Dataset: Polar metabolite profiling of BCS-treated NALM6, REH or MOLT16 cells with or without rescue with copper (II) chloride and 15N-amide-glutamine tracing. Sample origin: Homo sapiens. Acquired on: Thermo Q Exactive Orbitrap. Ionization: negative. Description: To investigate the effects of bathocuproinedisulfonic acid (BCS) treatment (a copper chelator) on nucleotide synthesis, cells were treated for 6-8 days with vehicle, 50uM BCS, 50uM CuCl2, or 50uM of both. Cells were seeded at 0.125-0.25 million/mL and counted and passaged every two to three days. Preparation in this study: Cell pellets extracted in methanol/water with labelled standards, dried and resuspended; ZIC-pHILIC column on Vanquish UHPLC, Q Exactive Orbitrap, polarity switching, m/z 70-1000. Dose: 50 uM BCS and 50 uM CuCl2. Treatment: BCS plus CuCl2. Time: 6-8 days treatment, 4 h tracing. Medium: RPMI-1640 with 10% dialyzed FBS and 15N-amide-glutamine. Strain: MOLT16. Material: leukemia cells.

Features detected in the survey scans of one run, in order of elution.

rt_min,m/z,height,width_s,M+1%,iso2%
11.57,237.026,4.2e5,28,-,-
11.57,277.057,2.8e5,15,-,-
11.57,368.977,1.9e5,12,-,-
11.57,149.011,6.8e5,13,-,-
11.57,365.018,2.6e5,9,-,-
11.57,140.000,1.8e5,18,-,-
11.57,245.031,1.5e5,16,-,-
11.59,263.022,4.3e5,9,-,-
11.59,246.991,2.1e5,7,-,-
11.60,391.034,1.1e6,6,8,-
11.60,188.021,1.1e6,39,-,-
11.60,99.009,7.3e5,6,-,-
11.60,403.032,6.6e5,19,-,-
11.60,390.037,2.9e5,6,-,-
11.60,303.017,2.8e5,3,-,-
11.60,403.045,2.1e5,9,-,-
11.60,350.054,1.9e5,20,-,-
11.60,295.031,1.8e5,4,-,-
11.60,319.012,1.6e5,9,-,-
11.62,334.023,4.6e5,9,-,-
11.62,359.074,2.6e5,12,24,-
11.62,87.009,1.1e6,6,-,-
11.62,257.982,9.3e5,6,17,10
11.62,214.018,5.7e5,37,-,-
11.62,239.005,3.1e5,25,-,-
11.62,146.019,2.6e5,47,-,-
11.62,316.012,2.2e5,10,-,-
11.62,337.012,1.9e5,7,-,-
11.62,129.004,1.6e5,33,-,-
11.65,405.032,3.8e5,19,-,-
11.65,293.050,3.3e5,12,-,-
11.65,488.052,3.2e5,12,34,-
11.65,235.047,2.8e5,16,-,-
11.65,205.048,1.6e5,28,-,-
11.67,333.047,1.8e5,16,-,-
11.67,335.044,6.1e5,18,16,-
11.67,135.026,5.6e5,12,-,-
11.67,112.990,2.8e5,12,-,-
11.67,450.090,2.3e5,17,-,-
11.67,332.044,1.5e5,18,-,-
11.69,265.057,1.7e5,12,-,-
11.70,100.989,5.0e5,4,-,-
11.70,158.011,2.3e5,37,-,-
11.70,116.037,2.1e5,56,-,-
11.71,336.026,1.5e5,11,-,-
11.72,439.035,9.2e5,12,-,-
11.72,337.023,6.9e5,10,10,-
11.72,365.036,3.8e5,19,-,-
11.72,348.058,3.8e5,18,-,-
11.72,405.048,3.5e5,13,-,-
11.72,126.021,2.4e5,79,-,-
11.72,461.017,1.9e5,9,-,-
11.72,197.978,1.7e5,24,-,-
11.74,87.009,1.7e6,6,-,-
11.74,117.021,7.7e5,77,-,-
11.74,312.008,7.4e5,37,-,-
11.74,179.021,2.2e5,10,-,-
11.76,367.051,4.4e5,10,12,-
11.76,353.054,1.9e5,12,-,-
11.77,406.044,1.3e6,16,-,-
11.77,409.100,8.5e5,21,20,5
11.77,381.079,2.9e5,22,22,-
11.77,134.049,2.7e5,18,-,-
11.77,285.026,2.0e5,15,-,-
11.77,323.061,2.0e5,9,-,-
11.77,408.060,2.0e5,20,-,-
11.77,440.999,1.9e5,10,24,-
11.77,737.997,1.6e5,12,-,-
11.79,362.085,1.2e6,15,20,12
11.79,449.037,1.8e5,12,-,-
11.79,100.989,1.9e6,9,-,-
11.79,267.036,1.1e6,14,9,-
11.79,417.053,5.9e5,12,14,-
11.79,381.049,4.5e5,15,-,-
11.79,453.090,2.8e5,22,24,-
11.79,140.982,2.4e5,13,-,-
11.79,673.071,2.4e5,13,30,-
11.79,572.123,2.2e5,9,-,-
11.79,397.044,1.9e5,9,-,-
11.79,193.036,1.9e5,13,-,-
11.79,343.031,1.6e5,19,-,-
11.81,393.049,3.0e5,12,15,-
11.81,397.062,2.0e5,18,-,-
11.81,485.060,1.9e5,11,26,-
11.81,383.065,1.6e5,10,-,-
11.82,441.051,2.0e6,12,12,3
11.82,611.146,3.6e5,12,23,-
11.82,578.961,3.5e5,23,30,14
11.82,419.069,2.6e5,6,-,-
11.82,671.057,2.5e5,9,-,-
11.82,443.027,2.4e5,12,-,-
11.82,170.011,1.7e5,33,-,-
11.82,539.002,1.6e5,9,-,-
11.82,410.048,1.5e5,13,-,-
11.84,443.014,4.0e5,12,-,-
11.84,279.036,2.4e5,15,-,-
11.84,407.048,1.6e5,15,-,-
11.84,165.048,4.3e5,15,-,-
11.84,164.985,3.4e5,12,-,-
11.84,345.058,2.8e5,28,-,-
